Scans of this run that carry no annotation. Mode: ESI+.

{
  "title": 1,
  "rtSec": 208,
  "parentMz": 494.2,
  "mz": [113.0,135.1,205.0,227.0,234.1,279.6,288.9,329.0,336.5,337.8,356.9,357.9,362.9,365.1,369.9,370.0,370.9,375.9,409.1,415.9,421.1,432.2,438.0,445.8,453.3,456.2,459.2,464.1,470.0,471.2,478.9,492.2,492.4,493.8,493.9,494.2],
  "intensity": [4,3,3,3,3,3,3,3,3,3,3,3,3,3,3,3,3,3,3,4,4,3,3,3,3,4,3,3,3,3,4,13,3,3,3,100]
}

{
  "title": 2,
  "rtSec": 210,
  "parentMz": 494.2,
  "mz": [109.8,145.1,199.2,203.1,218.1,233.1,241.1,251.0,259.2,302.6,308.9,327.2,332.0,339.2,369.4,374.3,376.9,381.3,384.7,392.9,406.1,409.3,416.0,430.3,431.8,446.8,447.2,448.2,460.2,470.8,473.0,473.4,492.2,494.2,494.3,494.6],
  "intensity": [1,2,2,2,1,2,2,2,2,2,2,1,2,2,2,2,2,2,1,1,2,2,1,2,2,2,1,1,1,1,1,1,10,100,2,2]
}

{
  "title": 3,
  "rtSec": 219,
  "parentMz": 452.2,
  "mz": [214.9,226.9,251.2,264.9,274.8,277.1,304.5,313.9,330.8,336.9,348.9,354.7,356.9,359.0,360.4,362.8,363.1,373.2,373.9,374.9,375.2,378.1,388.9,390.9,392.2,395.9,396.8,400.3,414.3,417.1,433.2,433.4,449.3,450.2,452.2,452.3],
  "intensity": [4,4,6,4,5,5,6,5,5,5,4,5,5,5,5,6,4,6,5,3,4,4,5,5,4,5,6,5,4,5,5,5,5,4,100,8]
}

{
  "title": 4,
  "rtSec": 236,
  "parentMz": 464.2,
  "mz": [108.0,155.1,164.1,181.0,217.1,250.0,271.1,288.9,326.9,339.2,345.9,353.9,361.0,363.8,365.2,368.0,369.5,373.5,375.2,389.8,398.1,410.1,412.3,413.3,422.9,427.3,439.1,461.0,462.2,464.2],
  "intensity": [3,3,4,3,3,3,3,3,3,3,3,4,4,2,2,3,3,3,4,3,3,3,3,2,3,3,3,2,2,100]
}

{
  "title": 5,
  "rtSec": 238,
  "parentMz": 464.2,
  "mz": [136.9,293.1,324.9,325.9,330.8,336.1,336.8,337.3,342.9,353.0,353.3,357.2,364.9,374.2,378.9,382.3,388.9,396.3,402.9,409.9,422.8,430.3,434.2,444.9,463.9,464.2,464.4],
  "intensity": [2,2,2,2,2,2,2,2,2,2,2,2,2,2,2,2,2,2,2,2,2,2,2,2,2,100,4]
}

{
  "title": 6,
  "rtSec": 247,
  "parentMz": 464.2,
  "mz": [463.3,464.2],
  "intensity": [1,100]
}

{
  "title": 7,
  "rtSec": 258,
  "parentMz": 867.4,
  "mz": [437.2,440.2,450.2,452.2,453.2,453.4,454.2,455.2,456.2,465.8],
  "intensity": [6,4,4,3,100,4,36,12,6,3]
}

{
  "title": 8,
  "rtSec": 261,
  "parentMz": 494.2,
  "mz": [108.0,137.0,174.0,220.9,268.1,288.9,289.0,307.0,327.1,341.9,345.3,348.4,378.8,382.6,384.9,392.3,393.4,404.2,441.5,464.2,478.2,488.9,492.2,492.2,492.3,494.1,494.2],
  "intensity": [3,3,4,3,3,5,3,4,4,3,3,3,3,4,4,4,3,3,4,3,3,3,11,2,4,3,100]
}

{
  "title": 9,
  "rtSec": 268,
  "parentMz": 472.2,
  "mz": [109.0,113.1,114.1,125.1,125.1,128.1,131.9,135.1,153.1,163.1,181.0,181.1,203.0,207.2,217.0,218.1,223.2,224.2,236.1,240.9,273.4,291.9,349.9,355.6,402.9,404.2,416.0,422.2,423.4,424.2,440.2,441.2,442.2,443.2,444.2,472.2],
  "intensity": [4,5,4,5,4,4,4,4,4,4,4,4,4,4,14,7,28,7,4,4,4,5,6,4,4,4,4,10,5,4,100,28,20,9,4,7]
}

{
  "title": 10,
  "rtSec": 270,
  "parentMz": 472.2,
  "mz": [113.1,124.0,136.1,139.1,145.1,146.6,150.1,198.0,199.0,201.1,202.1,205.2,218.1,219.1,223.2,224.2,225.2,234.1,323.9,330.1,342.2,351.5,354.1,386.4,387.9,392.9,402.0,426.9,438.2,438.9,440.2,441.2,442.2,443.2,469.9,472.2],
  "intensity": [8,6,7,5,5,5,6,7,5,6,6,5,11,6,32,9,5,12,6,6,5,7,8,5,6,6,6,6,5,5,100,21,26,11,5,9]
}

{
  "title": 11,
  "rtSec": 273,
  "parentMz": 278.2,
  "mz": [95.0,101.9,142.0,149.0,167.0,167.0,172.1,198.9,199.1,201.6,208.6,208.9,209.6,210.6,216.6,225.6,228.6,229.1,234.9,235.6,237.1,242.1,242.1,248.6,253.0,255.0,255.6,256.6,265.1,266.1,266.4,276.1,276.5,278.0,278.2,278.3],
  "intensity": [3,4,4,4,3,3,4,3,3,5,4,3,4,4,3,4,4,4,4,3,4,4,3,7,3,3,4,4,3,4,3,5,3,3,100,4]
}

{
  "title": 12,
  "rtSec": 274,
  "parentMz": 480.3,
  "mz": [121.1,194.9,213.0,295.2,298.9,300.9,307.9,322.9,365.0,372.5,374.9,376.4,378.0,379.2,381.4,387.2,392.2,404.8,429.5,460.8,464.2,465.8,477.2,478.2,480.2,480.2],
  "intensity": [2,2,2,2,2,2,2,2,2,2,3,2,2,2,2,2,2,2,2,2,2,2,2,3,2,100]
}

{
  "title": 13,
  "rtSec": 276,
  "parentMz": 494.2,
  "mz": [261.1,406.2,492.2,494.2,494.4],
  "intensity": [1,1,2,100,1]
}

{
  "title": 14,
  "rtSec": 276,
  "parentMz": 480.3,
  "mz": [225.9,312.1,323.1,334.3,384.8,385.3,445.3,478.2,480.1,480.2,480.3],
  "intensity": [3,2,3,3,2,2,2,2,2,100,3]
}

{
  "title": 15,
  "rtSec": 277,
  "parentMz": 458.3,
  "mz": [91.1,107.1,121.1,123.1,131.0,135.1,148.1,149.1,166.0,167.0,169.0,184.1,185.1,189.2,202.1,204.1,343.5,354.2,370.9,372.3,372.9,373.3,390.2,392.2,408.2,409.2,410.2,411.2,420.0,422.2,426.2,427.2,428.2,440.3,456.2,458.3],
  "intensity": [9,11,15,11,18,7,44,11,12,19,13,33,10,10,28,21,8,27,9,13,8,11,32,11,100,28,44,12,9,11,39,9,15,13,12,11]
}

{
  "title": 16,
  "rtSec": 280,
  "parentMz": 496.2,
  "mz": [135.1,200.9,227.0,228.0,260.1,272.9,287.2,294.9,313.2,321.2,332.3,346.4,362.9,365.8,387.8,396.8,402.9,404.2,411.1,432.9,435.4,448.0,462.2,462.2,465.4,486.0,491.0,493.2,493.7,494.1,494.2,494.4,496.2,496.4],
  "intensity": [5,6,5,6,4,5,6,5,6,5,6,5,5,6,6,5,5,7,5,6,5,5,5,5,4,5,5,16,5,6,99,3,100,5]
}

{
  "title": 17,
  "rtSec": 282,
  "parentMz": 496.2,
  "mz": [101.0,147.0,221.1,260.2,298.9,313.2,358.2,362.9,365.4,378.0,393.9,398.9,400.9,402.8,403.8,412.9,418.9,421.1,431.1,431.9,432.9,450.2,451.2,452.8,456.9,457.1,461.2,482.2,492.2,493.7,494.2,494.5,494.6,495.9,496.2,496.6],
  "intensity": [4,5,4,5,4,5,4,5,4,4,4,4,4,4,5,4,4,4,5,4,5,4,5,4,4,5,4,4,5,6,46,4,4,5,100,4]
}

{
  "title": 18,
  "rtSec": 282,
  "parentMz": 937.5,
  "mz": [318.0,392.8,462.3,474.2,474.7,480.2,480.3,481.2,481.3,482.2,483.2,484.3,507.8,606.0,665.7,738.1,818.2,828.2,831.2,867.3,886.6,905.7],
  "intensity": [7,5,8,9,9,100,5,49,7,44,17,10,8,8,7,13,7,9,8,8,8,7]
}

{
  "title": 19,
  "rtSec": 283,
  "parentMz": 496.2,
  "mz": [163.0,198.1,227.0,230.9,242.0,290.9,301.2,343.2,349.9,359.0,362.5,373.2,379.2,382.8,399.0,406.9,424.1,426.9,428.8,432.9,439.2,445.2,452.8,471.2,493.2,493.8,494.2,496.2,496.3],
  "intensity": [3,3,6,3,4,3,2,3,3,3,5,3,4,3,3,3,4,3,3,3,3,6,3,3,4,3,34,100,6]
}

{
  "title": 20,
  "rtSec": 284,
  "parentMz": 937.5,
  "mz": [123.2,221.9,442.5,444.2,444.3,480.3,481.3,481.3,482.2,483.2,483.8,484.4,675.7,772.1,812.7,814.1,837.1,853.2],
  "intensity": [4,4,4,4,4,100,33,4,36,7,5,4,4,5,4,4,4,4]
}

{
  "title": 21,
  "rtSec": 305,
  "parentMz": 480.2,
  "mz": [108.0,256.9,275.2,278.9,280.9,297.6,302.4,311.0,313.2,314.9,367.2,368.6,406.4,418.4,419.3,419.9,422.0,428.0,433.3,437.0,441.5,445.9,450.8,460.4,477.2,478.2,479.9,480.2],
  "intensity": [7,6,7,8,9,6,6,7,7,7,8,7,7,8,6,8,7,7,7,7,8,8,8,7,5,48,6,100]
}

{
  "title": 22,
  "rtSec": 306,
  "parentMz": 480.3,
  "mz": [298.9,319.2,325.9,359.2,359.9,372.9,376.8,388.0,389.1,392.2,422.8,430.9,431.2,435.9,439.3,439.3,442.1,442.3,448.3,472.5,478.2,478.3,480.2],
  "intensity": [7,7,7,6,8,6,7,7,6,8,7,6,6,7,8,6,7,7,6,5,48,6,100]
}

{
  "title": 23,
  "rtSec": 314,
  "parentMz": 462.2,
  "mz": [79.5,135.1,185.0,186.1,220.1,251.0,253.2,258.9,302.2,303.0,311.9,315.0,350.1,350.7,353.3,354.8,366.1,368.8,376.9,377.0,382.5,389.9,414.8,415.9,423.2,426.1,427.9,440.2,449.4,460.2,462.2,462.3,462.6],
  "intensity": [2,2,2,3,3,3,2,2,2,3,3,2,2,2,2,2,2,2,2,3,2,2,2,2,2,2,2,2,3,2,100,3,3]
}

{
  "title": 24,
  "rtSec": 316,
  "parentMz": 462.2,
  "mz": [222.0,229.9,361.1,365.9,385.1,410.2,413.1,424.0,426.3,428.2,429.5,436.8,442.3,442.4,446.3,453.2,462.2],
  "intensity": [1,1,1,1,1,1,1,1,1,1,1,1,1,1,1,1,100]
}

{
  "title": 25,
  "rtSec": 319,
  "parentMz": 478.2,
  "mz": [95.1,149.1,201.8,226.9,255.9,299.1,379.1,392.9,399.0,416.3,421.0,423.2,425.5,430.8,436.2,441.3,442.3,476.2,476.4,478.2],
  "intensity": [11,9,11,7,8,9,8,8,9,8,9,10,10,8,7,5,8,7,5,100]
}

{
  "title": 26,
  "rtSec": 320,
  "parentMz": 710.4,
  "mz": [135.1,180.1,197.1,239.0,247.0,266.1,284.1,361.2,422.8,436.4,464.9,485.2,496.2,497.2,498.2,499.2,501.2,509.3,530.3,532.7,547.0,565.3,568.3,568.8,577.8,580.2,593.3,611.3,612.3,616.7,624.7,634.8,663.9,676.6,700.4,710.4],
  "intensity": [2,2,2,2,2,2,3,2,2,2,2,2,3,3,10,5,2,2,3,2,2,2,2,2,2,2,2,6,2,2,2,2,2,2,2,100]
}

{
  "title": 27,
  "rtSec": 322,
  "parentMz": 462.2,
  "mz": [462.2],
  "intensity": [100]
}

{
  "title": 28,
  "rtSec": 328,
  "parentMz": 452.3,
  "mz": [164.1,198.0,200.0,214.9,227.0,279.9,295.2,319.9,340.3,354.9,364.9,371.5,373.0,374.2,374.3,374.5,382.9,384.4,388.9,391.2,395.9,402.2,408.9,420.3,424.2,425.0,431.3,432.8,452.1,452.2,452.3,452.5],
  "intensity": [6,7,7,6,6,9,7,6,8,6,8,7,6,6,7,8,7,9,7,11,7,7,7,7,12,7,6,7,7,6,100,9]
}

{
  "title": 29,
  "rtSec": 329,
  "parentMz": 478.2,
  "mz": [204.1,213.1,264.2,279.2,288.1,329.8,336.9,345.1,366.2,366.9,368.2,379.9,386.3,387.4,405.9,414.0,415.3,419.1,428.2,438.2,439.0,444.4,444.9,475.3,475.3,476.2,476.3,478.1,478.2],
  "intensity": [1,1,1,1,1,1,1,1,1,1,1,1,1,1,1,1,1,1,1,1,1,1,1,1,1,1,1,1,100]
}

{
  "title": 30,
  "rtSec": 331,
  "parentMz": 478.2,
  "mz": [476.3,478.2],
  "intensity": [1,100]
}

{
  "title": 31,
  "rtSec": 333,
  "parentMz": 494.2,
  "mz": [162.9,220.9,376.9,387.1,389.8,400.8,432.8,492.3,494.2,494.6],
  "intensity": [8,6,9,9,7,7,7,20,100,7]
}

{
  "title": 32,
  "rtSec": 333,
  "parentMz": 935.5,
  "mz": [422.4,472.9,478.2,479.0,479.2,480.1,480.2,480.2,481.2,482.2,493.3,526.7,663.4,767.8,793.2,819.8,841.8,902.8],
  "intensity": [7,6,100,6,30,7,8,56,13,5,7,7,10,6,7,6,7,6]
}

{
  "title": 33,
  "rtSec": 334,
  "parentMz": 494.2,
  "mz": [222.9,226.9,287.0,288.9,289.9,315.0,346.9,347.6,356.4,362.9,368.3,371.2,373.8,381.9,383.0,383.1,384.4,400.4,405.6,417.0,426.1,427.5,434.2,444.8,448.2,449.1,458.0,460.0,463.8,473.8,492.2,492.2,494.2,494.3,494.5,494.6],
  "intensity": [3,6,3,8,4,3,3,3,4,4,3,3,3,3,3,3,4,3,3,3,3,4,3,3,4,3,4,4,3,3,3,10,100,3,3,3]
}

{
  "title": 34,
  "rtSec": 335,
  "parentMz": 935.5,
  "mz": [478.2,479.2,480.2,481.2,482.2],
  "intensity": [100,26,40,9,7]
}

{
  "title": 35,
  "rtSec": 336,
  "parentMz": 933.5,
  "mz": [478.2,479.2,480.2,481.2],
  "intensity": [100,26,35,10]
}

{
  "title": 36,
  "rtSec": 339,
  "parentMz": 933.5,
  "mz": [157.1,161.0,194.7,404.6,426.0,443.3,478.2,479.0,479.1,479.2,480.2,481.2,481.4,510.1,558.8,665.8,776.7,786.2,790.7,804.2,817.2,850.3,854.3,859.2,860.3,860.6,863.4,865.3,865.9,869.2,870.6,872.4,881.8,899.7,915.9],
  "intensity": [8,7,5,5,5,5,100,5,5,33,41,12,6,5,5,5,5,6,5,7,6,7,5,6,5,5,7,5,5,5,6,7,7,5,8]
}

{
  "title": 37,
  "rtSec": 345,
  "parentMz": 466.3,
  "mz": [90.5,108.0,227.0,249.1,252.1,263.9,267.0,303.6,320.1,332.7,350.8,353.1,354.2,355.1,355.2,355.9,360.8,384.4,392.5,392.9,398.9,402.9,403.2,406.2,409.6,421.1,426.8,427.3,433.3,435.2,443.2,460.2,463.2,464.0,464.2,466.3],
  "intensity": [4,3,3,4,3,3,3,4,2,4,3,3,3,3,3,2,2,2,3,3,2,3,3,2,4,3,3,3,2,2,2,3,13,3,22,100]
}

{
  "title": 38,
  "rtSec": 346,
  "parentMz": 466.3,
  "mz": [108.0,118.1,144.1,178.1,220.9,236.1,246.1,255.2,328.9,335.0,344.0,348.3,379.4,385.5,388.9,404.9,405.8,410.9,411.4,411.5,420.8,423.0,424.8,425.2,430.1,448.5,463.2,463.4,463.8,464.2,466.0,466.3,466.4],
  "intensity": [1,1,1,1,1,1,1,1,1,1,1,1,1,2,1,1,1,1,1,1,1,1,1,1,1,1,3,1,1,9,1,100,1]
}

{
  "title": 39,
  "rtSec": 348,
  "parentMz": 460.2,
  "mz": [137.0,155.0,164.1,166.1,176.0,217.6,221.1,245.0,250.9,258.9,261.1,285.0,296.2,322.8,339.2,354.9,356.8,370.2,380.3,387.9,389.2,393.0,396.9,399.8,409.2,415.8,424.1,426.2,427.2,431.6,457.3,457.9,458.2,459.9,460.0,460.2],
  "intensity": [6,6,8,5,5,6,8,7,7,8,5,6,9,7,5,7,6,7,8,5,6,7,8,6,7,5,5,14,8,6,6,6,9,5,5,100]
}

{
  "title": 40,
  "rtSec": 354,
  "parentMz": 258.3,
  "mz": [107.1,111.7,117.1,125.1,134.1,136.1,151.1,162.1,163.0,165.1,189.0,189.2,197.0,199.0,204.9,207.2,208.2,213.2,214.2,216.0,217.0,219.1,233.0,233.6,234.9,237.0,239.0,240.3,248.6,248.9,251.8,256.3,258.0,258.1,258.2,258.3],
  "intensity": [6,7,7,6,8,6,7,6,7,6,8,16,8,7,7,12,9,8,7,7,10,9,8,8,8,8,9,9,15,7,9,9,8,6,6,100]
}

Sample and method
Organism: Cyanobacteria
Mass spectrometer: maXis
Preparation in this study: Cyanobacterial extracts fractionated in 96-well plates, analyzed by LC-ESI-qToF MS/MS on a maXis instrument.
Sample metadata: method: LC-ESI-qToF MS/MS, maXis
Title: Cyanobacteria
